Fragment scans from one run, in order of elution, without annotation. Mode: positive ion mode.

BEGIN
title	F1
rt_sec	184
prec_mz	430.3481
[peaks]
	415.340: 70
	414.336: 327
	384.300: 110
	383.294: 452
	274.227: 181
	273.222: 1000
	255.210: 439
	253.197: 73
	179.106: 74
	165.091: 170
	162.088: 75
	161.135: 361
	161.095: 121
	149.133: 133
	145.098: 117
	140.106: 131
	121.064: 240
	119.085: 81
END

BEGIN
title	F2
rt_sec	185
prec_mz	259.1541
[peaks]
	231.150: 1000
	230.105: 169
	229.099: 277
	216.127: 507
	215.122: 279
	215.085: 217
	214.124: 243
	203.158: 277
	201.105: 340
	189.100: 382
	188.128: 356
	187.122: 364
	187.088: 175
	184.076: 169
	175.096: 157
	174.114: 169
	159.104: 197
	94.064: 185
END

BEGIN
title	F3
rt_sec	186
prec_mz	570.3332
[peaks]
	510.289: 187
	491.358: 203
	490.352: 590
	473.342: 76
	472.343: 165
	431.337: 329
	430.332: 1000
	413.322: 90
	412.321: 356
	384.304: 59
	383.295: 263
	274.227: 123
	273.222: 457
	255.210: 179
	165.092: 68
	161.130: 153
	161.093: 56
	121.066: 99
END

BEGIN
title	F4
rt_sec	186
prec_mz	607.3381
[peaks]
	590.302: 108
	589.303: 162
	480.139: 63
	466.230: 146
	465.222: 321
	464.218: 422
	447.211: 59
	421.234: 96
	406.212: 76
	348.208: 104
	316.055: 233
	315.051: 1000
	301.153: 114
	299.139: 201
	293.185: 95
	180.102: 116
	168.101: 141
	166.084: 59
END

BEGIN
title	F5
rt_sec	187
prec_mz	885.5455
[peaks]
	883.492: 107
	762.442: 106
	761.427: 200
	760.428: 487
	635.345: 132
	595.334: 83
	594.340: 369
	593.335: 669
	581.343: 129
	469.252: 258
	468.248: 1000
	466.243: 60
	457.249: 93
	456.255: 158
	344.170: 133
	343.165: 501
	180.100: 215
	155.072: 63
END

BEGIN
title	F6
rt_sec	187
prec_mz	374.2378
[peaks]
	358.283: 59
	256.087: 57
	251.149: 103
	250.150: 1000
	249.139: 525
	248.918: 60
	247.933: 72
	236.123: 57
	235.124: 602
	222.113: 68
	221.106: 376
	220.098: 146
	219.088: 61
	192.099: 55
	163.055: 81
	143.010: 59
	139.040: 58
	130.064: 65
END

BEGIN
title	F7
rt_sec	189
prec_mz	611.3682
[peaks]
	319.165: 40
	316.057: 28
	294.191: 151
	293.186: 954
	276.179: 113
	275.175: 402
	233.167: 64
	206.081: 27
	194.080: 42
	180.103: 53
	169.105: 90
	168.102: 1000
	166.086: 118
	161.061: 28
	150.091: 375
	148.076: 40
	126.090: 47
	108.082: 87
END

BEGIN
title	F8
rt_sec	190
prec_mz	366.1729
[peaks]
	339.222: 22
	268.138: 26
	252.122: 22
	251.111: 73
	250.113: 284
	199.086: 28
	196.039: 34
	195.055: 53
	194.049: 342
	184.045: 29
	183.050: 83
	182.050: 1000
	167.028: 28
	165.024: 70
	134.046: 64
	123.047: 22
	114.099: 26
	99.041: 32
END

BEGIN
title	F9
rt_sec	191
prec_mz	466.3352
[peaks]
	413.287: 290
	412.285: 1000
	338.257: 204
	337.254: 970
	320.244: 148
	319.242: 565
	241.197: 156
	227.180: 209
	227.143: 521
	225.164: 167
	213.164: 489
	211.147: 242
	209.133: 454
	199.148: 307
	183.118: 143
	171.118: 192
	159.117: 244
	158.082: 324
END

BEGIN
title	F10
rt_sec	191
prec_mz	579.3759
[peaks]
	548.328: 85
	547.326: 310
	456.280: 84
	455.278: 352
	424.258: 74
	423.245: 308
	422.244: 1000
	330.189: 118
	329.186: 557
	315.172: 105
	289.109: 166
	271.096: 398
	256.154: 71
	255.150: 343
	168.100: 114
	151.039: 227
	136.109: 99
	133.065: 86
END

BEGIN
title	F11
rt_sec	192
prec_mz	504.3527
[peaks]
	487.330: 74
	486.322: 128
	445.315: 165
	444.309: 565
	426.299: 95
	415.283: 95
	345.277: 66
	274.225: 155
	273.222: 1000
	256.215: 79
	255.211: 402
	210.111: 72
	193.087: 112
	192.099: 82
	179.069: 92
	170.080: 98
	161.133: 238
	147.118: 82
END

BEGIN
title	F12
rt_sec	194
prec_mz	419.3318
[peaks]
	383.294: 129
	365.285: 138
	317.152: 139
	299.171: 167
	298.166: 294
	289.131: 308
	272.149: 197
	271.202: 101
	251.180: 197
	244.096: 1000
	199.150: 140
	195.117: 143
	183.119: 158
	168.100: 393
	157.101: 126
	145.100: 167
	131.070: 146
	130.064: 283
END

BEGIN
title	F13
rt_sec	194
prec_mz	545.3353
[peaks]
	543.330: 240
	494.001: 70
	424.268: 72
	422.241: 148
	421.236: 295
	420.227: 1000
	419.220: 90
	406.211: 216
	405.208: 117
	404.193: 197
	303.168: 175
	300.183: 103
	298.169: 92
	293.169: 70
	274.146: 87
	270.136: 110
	243.139: 84
	189.058: 73
END

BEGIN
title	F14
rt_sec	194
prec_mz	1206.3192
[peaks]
	1135.559: 118
	1135.225: 78
	302.169: 363
	216.142: 254
	215.138: 1000
	213.116: 205
	212.103: 101
	204.087: 122
	191.087: 89
	188.153: 89
	187.144: 221
	185.096: 112
	180.101: 89
	173.082: 159
	155.070: 619
	141.053: 144
	126.054: 129
	120.078: 167
END

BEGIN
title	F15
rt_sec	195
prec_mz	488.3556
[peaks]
	470.327: 198
	430.329: 127
	429.320: 300
	428.317: 970
	412.320: 211
	410.306: 531
	382.283: 148
	381.280: 450
	273.220: 415
	272.210: 250
	271.206: 1000
	255.211: 193
	253.194: 99
	161.132: 468
	161.095: 105
	147.080: 135
	135.079: 154
	121.063: 146
END

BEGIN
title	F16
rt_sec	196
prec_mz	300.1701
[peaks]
	243.149: 59
	216.074: 54
	215.070: 236
	198.065: 72
	197.060: 298
	187.074: 229
	173.062: 51
	170.067: 159
	169.064: 1000
	151.096: 54
	149.061: 67
	142.072: 146
	141.069: 829
	131.048: 127
	123.044: 52
	115.055: 76
	112.074: 41
	103.055: 82
END

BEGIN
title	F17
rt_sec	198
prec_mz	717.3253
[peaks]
	715.429: 336
	700.274: 338
	582.288: 295
	581.304: 485
	581.272: 383
	580.269: 1000
	537.301: 270
	507.209: 256
	464.237: 231
	317.107: 249
	300.108: 252
	258.105: 240
	222.102: 363
	216.098: 240
	181.109: 274
	180.104: 399
	177.132: 227
	150.088: 261
END

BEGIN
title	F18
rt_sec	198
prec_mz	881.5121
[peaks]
	758.406: 649
	757.396: 840
	756.401: 903
	617.216: 520
	593.337: 556
	591.316: 587
	588.296: 480
	470.272: 458
	468.240: 693
	466.234: 725
	464.226: 444
	463.209: 498
	412.324: 716
	254.148: 520
	217.092: 494
	180.102: 578
	155.068: 791
	141.053: 1000
END

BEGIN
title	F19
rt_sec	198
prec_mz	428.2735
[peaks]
	426.296: 152
	412.322: 219
	411.298: 86
	381.276: 127
	303.169: 165
	274.224: 155
	273.221: 1000
	273.038: 153
	259.177: 117
	255.210: 458
	243.150: 169
	162.135: 107
	162.092: 81
	161.132: 443
	159.117: 89
	140.106: 339
	136.112: 299
	133.100: 94
END

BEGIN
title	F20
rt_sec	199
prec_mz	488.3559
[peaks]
	471.330: 44
	470.326: 130
	430.327: 72
	429.320: 283
	428.316: 1000
	411.307: 102
	410.305: 372
	382.282: 83
	381.279: 327
	273.220: 34
	272.209: 133
	271.206: 682
	253.194: 41
	178.123: 37
	165.091: 52
	161.132: 206
	161.096: 69
	121.064: 56
END

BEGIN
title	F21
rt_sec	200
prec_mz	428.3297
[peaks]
	426.335: 151
	414.336: 212
	412.321: 485
	409.334: 123
	408.322: 260
	303.169: 314
	273.221: 1000
	271.203: 190
	255.208: 575
	244.146: 111
	243.149: 325
	173.134: 148
	161.132: 904
	147.117: 209
	140.107: 400
	136.113: 143
	134.096: 227
	121.100: 133
END

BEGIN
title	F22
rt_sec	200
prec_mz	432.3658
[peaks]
	430.329: 26
	416.348: 43
	415.340: 302
	414.337: 1000
	412.320: 37
	396.322: 36
	274.224: 50
	273.222: 177
	256.217: 34
	255.212: 141
	213.164: 30
	162.130: 22
	161.132: 120
	147.115: 45
	145.102: 26
	140.106: 108
	112.074: 91
	84.081: 23
END

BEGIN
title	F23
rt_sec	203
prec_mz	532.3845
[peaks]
	529.345: 105
	514.358: 282
	473.345: 254
	472.342: 1000
	455.349: 93
	454.331: 462
	426.314: 95
	425.303: 421
	315.232: 629
	297.219: 307
	179.105: 176
	178.123: 106
	165.090: 126
	161.131: 218
	161.095: 132
	123.042: 96
	121.092: 85
	121.063: 81
END

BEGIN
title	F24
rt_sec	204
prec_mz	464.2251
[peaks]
	337.227: 71
	303.126: 129
	286.108: 97
	285.115: 281
	225.163: 83
	217.161: 62
	216.140: 54
	196.125: 57
	188.110: 96
	187.149: 83
	174.089: 57
	170.097: 76
	166.061: 63
	165.055: 1000
	153.055: 99
	143.089: 62
	134.068: 63
	133.065: 364
END

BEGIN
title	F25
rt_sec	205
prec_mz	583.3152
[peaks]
	581.277: 62
	567.281: 69
	566.286: 328
	565.280: 922
	565.227: 87
	558.014: 95
	538.292: 83
	537.287: 65
	525.272: 69
	524.277: 223
	523.271: 1000
	522.302: 140
	521.294: 350
	479.276: 84
	463.248: 68
	422.151: 85
	378.126: 88
	267.146: 95
END

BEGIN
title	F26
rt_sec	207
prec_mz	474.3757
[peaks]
	456.347: 132
	415.340: 273
	414.337: 956
	397.320: 63
	396.326: 170
	386.314: 81
	385.310: 279
	274.226: 200
	273.222: 1000
	256.213: 57
	255.211: 286
	163.112: 87
	162.131: 54
	161.132: 294
	159.117: 39
	149.096: 173
	147.116: 63
	131.085: 64
END

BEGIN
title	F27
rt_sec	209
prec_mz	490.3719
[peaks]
	473.346: 50
	472.342: 162
	431.335: 288
	430.331: 1000
	413.323: 93
	412.321: 321
	384.298: 84
	383.294: 290
	274.225: 94
	273.221: 467
	256.215: 59
	255.211: 323
	178.123: 52
	165.090: 51
	161.132: 72
	161.096: 52
	147.116: 51
	121.064: 49
END

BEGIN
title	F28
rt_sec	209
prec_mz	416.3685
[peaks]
	399.345: 293
	398.342: 929
	274.225: 199
	273.221: 1000
	256.214: 162
	255.211: 827
	173.133: 74
	163.112: 49
	162.136: 119
	161.132: 951
	159.117: 111
	147.116: 178
	145.100: 77
	135.116: 57
	133.101: 41
	126.127: 106
	124.111: 62
	114.090: 97
END

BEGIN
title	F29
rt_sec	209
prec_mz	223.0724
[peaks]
	214.987: 218
	211.013: 144
	210.012: 226
	209.012: 983
	208.032: 231
	207.032: 668
	198.957: 100
	197.011: 57
	196.981: 127
	193.004: 129
	192.001: 119
	191.002: 1000
	189.022: 68
	175.973: 56
	171.013: 155
	170.036: 124
	169.035: 296
	151.025: 158
END

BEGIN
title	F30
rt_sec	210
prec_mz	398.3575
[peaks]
	98.095: 1000
END

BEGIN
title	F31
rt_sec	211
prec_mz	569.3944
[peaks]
	550.393: 80
	532.359: 44
	305.180: 56
	302.150: 46
	258.164: 55
	253.113: 47
	205.127: 52
	181.107: 114
	180.102: 1000
	178.071: 45
	175.071: 44
	165.094: 165
	141.064: 46
	140.093: 44
	126.091: 74
	123.116: 54
	117.056: 59
	110.073: 69
END

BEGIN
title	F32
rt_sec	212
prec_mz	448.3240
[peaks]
	355.261: 460
	337.254: 217
	310.256: 167
	309.258: 1000
	309.128: 227
	289.214: 451
	271.204: 252
	227.183: 194
	215.181: 175
	209.133: 166
	201.158: 174
	199.149: 214
	185.135: 175
	161.132: 289
	149.134: 287
	147.116: 231
	145.101: 763
	133.062: 472
END

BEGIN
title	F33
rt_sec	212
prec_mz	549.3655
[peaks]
	547.361: 121
	426.267: 93
	425.264: 378
	424.260: 1000
	423.246: 55
	406.249: 46
	364.239: 47
	302.193: 39
	301.188: 161
	300.183: 900
	299.175: 462
	286.166: 59
	285.160: 192
	258.167: 40
	257.166: 285
	245.167: 115
	187.124: 48
	180.102: 49
END

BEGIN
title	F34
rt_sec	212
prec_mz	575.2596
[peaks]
	573.309: 104
	452.170: 127
	451.160: 161
	450.156: 1000
	449.147: 111
	332.110: 67
	331.099: 195
	330.096: 831
	329.089: 78
	288.092: 59
	285.071: 58
	243.063: 59
	202.087: 84
	183.027: 56
	180.101: 80
	179.142: 55
	165.017: 100
	126.090: 55
END

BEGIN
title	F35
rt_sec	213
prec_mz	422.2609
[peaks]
	293.187: 56
	286.028: 54
	275.175: 23
	181.106: 37
	180.102: 277
	169.106: 33
	168.102: 337
	150.091: 45
	131.068: 91
	130.064: 1000
	126.091: 26
	108.078: 45
END

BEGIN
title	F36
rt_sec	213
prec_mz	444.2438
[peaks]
	442.366: 141
	319.142: 169
	316.171: 170
	315.168: 1000
	269.195: 141
	255.208: 98
	213.105: 84
	203.082: 99
	202.085: 721
	180.105: 90
	175.114: 98
	168.101: 85
	149.094: 100
	148.073: 202
	145.102: 90
	133.060: 86
	131.069: 115
	130.065: 222
END

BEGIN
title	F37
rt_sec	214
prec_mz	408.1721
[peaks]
	310.090: 35
	309.088: 226
	291.077: 53
	282.099: 46
	281.093: 261
	264.086: 157
	263.082: 1000
	235.088: 46
	206.085: 79
END

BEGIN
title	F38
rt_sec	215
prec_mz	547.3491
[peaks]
	424.251: 36
	423.248: 282
	422.244: 1000
	362.222: 29
	271.144: 25
	256.153: 61
	255.150: 382
END

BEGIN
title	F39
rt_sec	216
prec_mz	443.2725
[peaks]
	426.227: 513
	408.215: 240
	319.189: 271
	297.343: 261
	288.124: 349
	287.145: 298
	286.124: 322
	270.113: 825
	241.127: 269
	199.148: 275
	181.124: 267
	165.092: 283
	149.130: 427
	149.099: 441
	137.070: 1000
	135.117: 372
	125.068: 269
	99.051: 347
END

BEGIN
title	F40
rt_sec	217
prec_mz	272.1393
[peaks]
	235.125: 54
	231.113: 51
	225.081: 62
	202.056: 199
	201.056: 1000
	199.146: 68
	175.076: 64
	173.059: 167
	171.043: 384
	159.044: 118
	145.077: 46
	143.049: 448
	136.045: 95
	135.045: 408
	135.016: 49
	129.020: 65
	115.054: 244
	96.054: 46
END

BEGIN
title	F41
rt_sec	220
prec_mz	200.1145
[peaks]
	198.097: 28
	185.081: 53
	183.079: 31
	168.055: 34
	167.072: 37
	155.071: 26
	154.063: 28
	110.058: 51
	109.052: 1000
	108.077: 31
	108.042: 222
	107.075: 127
	107.054: 25
	106.064: 109
	81.030: 38
	80.048: 34
END

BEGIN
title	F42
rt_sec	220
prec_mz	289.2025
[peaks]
	260.148: 107
	259.177: 140
	259.142: 338
	258.173: 918
	257.165: 319
	244.153: 180
	243.149: 1000
	242.146: 142
	231.149: 172
	230.133: 100
	229.131: 386
	228.125: 768
	227.116: 156
	214.109: 216
	213.101: 593
	200.094: 133
	199.087: 361
	186.127: 81
END

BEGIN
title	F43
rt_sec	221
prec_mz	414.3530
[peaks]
	398.339: 254
	397.328: 202
	396.327: 762
	273.219: 251
	272.211: 195
	271.206: 975
	255.211: 297
	253.196: 197
	213.163: 145
	162.136: 107
	161.133: 1000
	161.096: 69
	159.116: 92
	149.133: 115
	147.116: 128
	126.126: 121
	124.113: 96
	107.085: 100
END

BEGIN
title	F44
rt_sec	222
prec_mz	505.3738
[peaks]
	503.368: 44
	503.347: 39
	382.285: 33
	381.274: 125
	380.269: 119
	257.197: 142
	256.193: 727
	255.186: 1000
	241.169: 73
END

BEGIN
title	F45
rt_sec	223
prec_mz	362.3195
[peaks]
	342.264: 60
	339.217: 79
	319.108: 51
	291.279: 98
	271.243: 147
	271.162: 62
	270.242: 1000
	219.099: 54
	149.054: 80
	133.092: 78
	94.072: 56
	91.053: 477
	78.042: 53
END

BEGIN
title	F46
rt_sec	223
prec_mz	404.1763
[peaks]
	402.362: 35
	402.291: 30
	401.358: 100
	358.157: 38
	306.093: 61
	305.093: 205
	287.084: 31
	278.099: 167
	277.097: 667
	277.033: 29
	260.091: 101
	259.087: 1000
	259.038: 37
	215.176: 41
	200.151: 27
	133.064: 38
	123.042: 27
	117.958: 33
END

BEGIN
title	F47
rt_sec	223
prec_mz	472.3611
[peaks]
	455.339: 80
	454.326: 90
	413.324: 307
	412.320: 1000
	395.310: 105
	394.310: 237
	384.297: 114
	383.296: 155
	272.210: 239
	271.206: 936
	253.199: 86
	201.159: 59
	162.132: 97
	161.130: 321
	149.132: 73
	149.096: 230
	131.084: 93
	121.102: 86
END

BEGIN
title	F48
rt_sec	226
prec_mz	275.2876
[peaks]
	257.268: 140
	256.265: 1000
	230.250: 293
	213.243: 109
	212.235: 213
	187.112: 87
	172.077: 82
	146.099: 110
	136.048: 96
	134.099: 97
	122.100: 85
	108.079: 144
	107.083: 110
	106.086: 499
	105.034: 80
	102.093: 146
	95.086: 82
	88.074: 221
END

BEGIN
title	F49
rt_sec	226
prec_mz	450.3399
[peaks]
	415.302: 277
	414.302: 875
	339.267: 1000
	321.261: 624
	215.179: 465
	213.164: 248
	202.167: 222
	201.163: 723
	177.127: 270
	175.147: 517
	161.131: 266
	158.082: 301
	149.133: 273
	147.117: 404
	135.116: 295
	133.101: 284
	119.083: 295
	95.086: 210
END

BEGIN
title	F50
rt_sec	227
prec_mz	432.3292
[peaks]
	430.365: 1000
	413.358: 186
	412.360: 298
	339.271: 158
	321.255: 174
	273.224: 226
	256.216: 158
	255.209: 403
	215.181: 169
	201.164: 230
	189.163: 166
	173.133: 195
	161.132: 304
	147.119: 195
	145.101: 226
	121.101: 169
	119.087: 150
	107.086: 216
END

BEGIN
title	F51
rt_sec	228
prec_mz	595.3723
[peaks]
	471.266: 23
	470.266: 68
	345.180: 35
	304.173: 31
	303.170: 160
	181.105: 127
	180.102: 1000
END

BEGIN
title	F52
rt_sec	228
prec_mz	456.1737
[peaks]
	399.325: 30
	381.318: 21
	310.091: 27
	309.086: 288
	291.079: 61
	282.095: 47
	281.092: 327
	264.085: 144
	263.081: 1000
	207.087: 26
	206.080: 44
	201.162: 22
	189.128: 25
	180.097: 25
	133.098: 24
END

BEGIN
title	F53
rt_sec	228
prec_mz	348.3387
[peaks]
	304.287: 35
	284.123: 35
	257.269: 141
	256.262: 1000
	238.248: 65
	230.246: 35
	218.057: 51
	184.077: 36
	180.103: 48
	179.085: 46
	175.090: 53
	165.042: 36
	149.137: 40
	149.074: 43
	147.055: 42
	119.083: 78
	92.058: 40
	91.052: 292
END

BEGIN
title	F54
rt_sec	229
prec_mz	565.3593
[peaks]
	563.350: 106
	563.295: 109
	441.263: 103
	440.248: 131
	421.235: 124
	420.224: 256
	309.181: 145
	297.160: 108
	292.173: 232
	291.171: 1000
	275.178: 230
	273.164: 248
	261.161: 109
	245.165: 231
	181.105: 179
	180.102: 705
	150.091: 243
	122.096: 284
END

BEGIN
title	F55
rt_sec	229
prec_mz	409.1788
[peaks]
	379.157: 471
	362.305: 455
	290.103: 512
	289.104: 822
	282.142: 508
	271.228: 1000
	254.048: 421
	253.132: 450
	213.161: 450
	185.135: 558
	176.153: 417
	161.140: 550
	155.067: 599
	136.074: 405
	123.038: 475
	116.072: 397
	109.101: 644
	95.086: 719
END

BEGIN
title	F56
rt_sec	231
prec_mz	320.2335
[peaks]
	302.286: 101
	271.103: 81
	266.063: 83
	243.083: 88
	242.071: 310
	228.115: 114
	224.062: 152
	213.127: 96
	210.189: 125
	208.044: 97
	206.052: 149
	198.178: 108
	185.132: 80
	181.106: 301
	180.102: 1000
	138.088: 111
	123.044: 548
	98.058: 111
END

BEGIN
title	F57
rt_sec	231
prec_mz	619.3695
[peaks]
	558.017: 210
	540.007: 636
	477.989: 230
	475.994: 140
	455.987: 109
	415.972: 82
	413.978: 80
	393.972: 127
	351.961: 52
	331.955: 82
	328.173: 57
	327.168: 271
	316.172: 190
	315.169: 1000
	203.086: 69
	202.083: 614
	180.101: 71
	148.072: 112
END

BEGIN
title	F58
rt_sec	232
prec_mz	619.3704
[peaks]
	558.018: 153
	541.012: 37
	540.007: 462
	477.990: 167
	475.994: 93
	455.987: 89
	415.972: 50
	413.979: 61
	393.971: 113
	331.955: 56
	328.171: 48
	327.168: 281
	316.171: 201
	315.168: 1000
	203.087: 78
	202.084: 651
	180.102: 56
	148.074: 130
END

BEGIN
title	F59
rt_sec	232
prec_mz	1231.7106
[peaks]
	927.491: 25
	637.314: 84
	636.314: 373
	635.311: 1000
	633.293: 20
	511.233: 126
	510.226: 402
	457.223: 30
	456.216: 132
	367.151: 74
	349.145: 50
	155.069: 35
END

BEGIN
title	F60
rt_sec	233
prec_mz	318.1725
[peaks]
	258.064: 56
	258.029: 31
	244.062: 37
	243.076: 77
	242.070: 518
	240.055: 68
	225.062: 42
	224.059: 214
	207.051: 59
	206.047: 150
	189.158: 60
	188.037: 34
	181.102: 82
	180.102: 1000
	162.094: 45
	137.058: 48
	121.089: 62
	121.070: 34
END

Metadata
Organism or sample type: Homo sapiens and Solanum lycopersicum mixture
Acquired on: maXis
Study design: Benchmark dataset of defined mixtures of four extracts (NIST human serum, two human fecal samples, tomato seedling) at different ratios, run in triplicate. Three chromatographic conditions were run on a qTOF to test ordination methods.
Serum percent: 0
Material: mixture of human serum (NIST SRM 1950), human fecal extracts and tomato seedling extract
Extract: 70/30 methanol/water, SPE Oasis HLB
Data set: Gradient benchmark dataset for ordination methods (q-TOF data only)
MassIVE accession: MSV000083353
